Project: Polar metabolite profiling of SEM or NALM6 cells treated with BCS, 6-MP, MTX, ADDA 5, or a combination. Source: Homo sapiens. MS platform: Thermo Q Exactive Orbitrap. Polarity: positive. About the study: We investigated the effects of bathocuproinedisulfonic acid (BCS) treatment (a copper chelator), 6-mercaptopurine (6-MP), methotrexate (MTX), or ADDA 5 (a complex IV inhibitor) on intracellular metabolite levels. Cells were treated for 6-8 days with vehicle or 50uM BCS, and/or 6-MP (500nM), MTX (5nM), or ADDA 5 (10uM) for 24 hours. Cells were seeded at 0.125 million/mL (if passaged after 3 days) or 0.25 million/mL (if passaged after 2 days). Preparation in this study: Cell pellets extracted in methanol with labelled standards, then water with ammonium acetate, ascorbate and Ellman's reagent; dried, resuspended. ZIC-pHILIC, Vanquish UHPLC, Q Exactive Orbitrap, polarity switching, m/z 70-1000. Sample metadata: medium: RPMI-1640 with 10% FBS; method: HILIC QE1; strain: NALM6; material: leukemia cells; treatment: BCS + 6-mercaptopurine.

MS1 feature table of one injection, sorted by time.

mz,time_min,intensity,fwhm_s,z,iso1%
89.034,0.41,1.2e5,16,-,-
331.339,0.41,8.8e4,37,-,-
439.224,0.41,7.1e4,7,-,-
97.991,0.41,3.7e4,9,-,-
90.091,0.44,1.2e5,86,-,-
196.016,0.44,1.1e5,27,-,-
119.081,0.44,9.7e4,19,-,-
143.045,0.44,5.0e4,15,-,-
197.092,0.44,4.7e4,21,-,-
162.066,0.44,4.5e4,21,-,-
154.990,0.46,1.8e5,27,-,-
96.055,0.46,8.9e4,24,-,-
80.049,0.46,6.0e4,10,-,-
140.016,0.46,5.7e4,43,-,-
124.238,0.46,5.4e4,9,-,-
182.009,0.46,4.8e4,13,-,-
137.034,0.46,4.4e4,16,-,-
270.114,0.46,4.2e4,12,-,-
114.066,0.49,6.6e5,10,-,-
76.039,0.49,4.5e5,15,-,-
124.050,0.49,4.0e5,12,-,-
139.988,0.49,4.5e4,19,-,-
123.446,0.51,1.0e5,24,-,-
98.047,0.51,1.0e5,9,-,-
124.733,0.51,1.0e5,21,-,-
219.135,0.51,7.1e4,30,-,-
140.126,0.51,6.5e4,10,-,-
213.098,0.51,5.4e4,25,-,-
187.180,0.51,4.6e4,12,-,-
330.336,0.54,3.8e5,40,-,-
143.154,0.54,3.1e5,19,-,-
160.901,0.54,1.7e5,58,-,-
115.123,0.54,1.4e5,15,-,-
184.180,0.54,1.2e5,88,-,-
268.115,0.54,7.7e4,22,-,-
211.071,0.54,7.3e4,21,-,-
312.125,0.54,7.1e4,28,-,-
118.122,0.54,7.0e4,16,-,-
436.222,0.54,6.5e4,21,-,-
146.925,0.54,6.3e4,21,-,-
397.166,0.54,6.1e4,12,-,-
242.211,0.54,4.6e4,9,-,-
468.241,0.54,4.5e4,13,-,-
329.152,0.54,3.4e4,10,-,-
75.055,0.56,7.8e5,18,-,-
166.086,0.56,5.9e4,9,-,-
104.107,0.56,5.8e4,12,-,-
168.029,0.56,5.6e4,25,-,-
110.060,0.56,5.2e4,15,-,-
289.248,0.56,4.2e4,10,-,-
158.986,0.59,6.3e4,24,-,-
196.060,0.59,5.8e4,21,-,-
123.091,0.59,5.7e4,28,-,-
440.943,0.59,5.1e4,21,-,-
171.993,0.59,4.0e4,21,-,-
124.060,0.61,5.7e4,13,-,-
210.094,0.61,4.5e4,21,-,-
359.371,0.64,2.4e5,73,-,-
250.891,0.64,9.8e4,19,-,-
164.034,0.64,5.9e4,16,-,-
399.394,0.64,5.5e4,21,-,-
123.100,0.64,5.4e4,30,-,-
210.196,0.64,5.0e4,24,-,-
168.069,0.66,1.5e5,9,-,-
143.081,0.66,4.5e4,10,-,-
97.991,0.66,3.8e4,13,-,-
144.982,0.69,2.0e5,105,-,-
144.065,0.69,8.5e4,9,-,-
244.154,0.69,6.1e4,48,-,-
162.076,0.69,4.2e4,10,-,-
536.164,0.69,3.8e4,10,-,-
124.123,0.71,3.5e5,25,-,-
124.049,0.71,3.3e5,16,-,-
126.093,0.71,2.9e5,7,-,-
82.052,0.71,2.1e5,9,-,-
109.063,0.71,8.0e4,21,-,-
185.055,0.71,5.3e4,28,-,-
204.065,0.71,5.0e4,32,-,-
124.096,0.74,2.6e5,33,-,-
219.174,0.74,6.2e4,47,-,-
363.010,0.74,4.0e4,21,-,-
551.169,0.74,4.0e4,13,-,-
290.883,0.76,4.8e4,25,-,-
167.034,0.79,6.3e4,13,-,-
197.122,0.79,6.0e4,48,-,-
157.060,0.79,4.6e4,10,-,-
176.082,0.79,4.5e4,45,-,-
314.196,0.83,6.6e4,15,-,-
80.049,0.83,6.0e4,18,-,-
193.133,0.83,5.9e4,9,-,-
140.045,0.83,4.9e4,15,-,-
123.079,0.86,9.4e5,6,-,-
287.109,0.86,4.5e4,9,-,-
256.263,0.88,4.6e4,14,-,-
144.927,0.91,4.9e5,100,-,-
227.175,0.91,6.0e4,36,-,-
245.194,0.91,4.9e4,9,-,-
358.367,0.93,9.6e5,98,-,-
737.545,0.93,5.8e5,25,1,30
533.292,0.93,3.2e5,25,-,-
